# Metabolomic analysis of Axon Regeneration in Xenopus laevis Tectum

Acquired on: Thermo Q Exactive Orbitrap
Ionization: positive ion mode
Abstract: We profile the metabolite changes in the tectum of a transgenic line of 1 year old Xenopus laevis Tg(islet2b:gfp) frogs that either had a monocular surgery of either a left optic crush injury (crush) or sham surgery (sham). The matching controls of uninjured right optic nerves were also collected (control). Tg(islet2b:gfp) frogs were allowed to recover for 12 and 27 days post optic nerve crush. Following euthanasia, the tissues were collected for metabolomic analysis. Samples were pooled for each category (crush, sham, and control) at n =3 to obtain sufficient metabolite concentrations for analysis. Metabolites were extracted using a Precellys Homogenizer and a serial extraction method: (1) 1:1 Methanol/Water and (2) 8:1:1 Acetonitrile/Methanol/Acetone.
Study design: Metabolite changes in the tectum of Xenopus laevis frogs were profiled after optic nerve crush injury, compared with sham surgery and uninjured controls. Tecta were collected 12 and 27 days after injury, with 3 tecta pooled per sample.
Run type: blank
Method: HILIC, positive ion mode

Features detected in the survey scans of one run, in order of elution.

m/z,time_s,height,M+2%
100.076,264,4.5e4,-
91.113,265,3.7e5,-
116.107,265,2.9e5,-
124.097,265,1.9e5,-
206.101,265,1.5e5,-
79.029,265,1.4e5,-
94.053,265,1.1e5,-
77.071,265,8.5e4,-
192.122,265,8.3e4,-
104.071,265,7.8e4,-
156.138,265,7.1e4,-
152.128,265,6.4e4,-
198.097,265,6.2e4,-
193.143,265,6.0e4,-
336.309,265,5.8e4,-
146.081,265,5.8e4,-
126.127,265,5.1e4,-
128.107,265,5.1e4,-
141.113,265,5.0e4,-
90.055,265,4.6e4,-
578.903,265,4.4e4,-
131.081,266,3.8e5,-
84.081,266,2.1e5,-
158.117,266,8.5e4,-
98.097,266,7.4e4,-
210.138,266,6.4e4,-
358.205,266,5.9e4,-
81.047,266,5.1e4,-
94.065,266,5.1e4,-
128.143,266,4.9e4,-
190.107,266,4.7e4,-
322.294,266,4.5e4,-
121.016,267,5.4e4,-
106.053,268,6.7e4,-
554.903,269,5.6e4,-
83.058,270,1.2e5,-
260.043,270,1.1e5,-
167.117,270,6.6e4,-
708.486,270,6.5e4,-
107.060,270,6.4e4,-
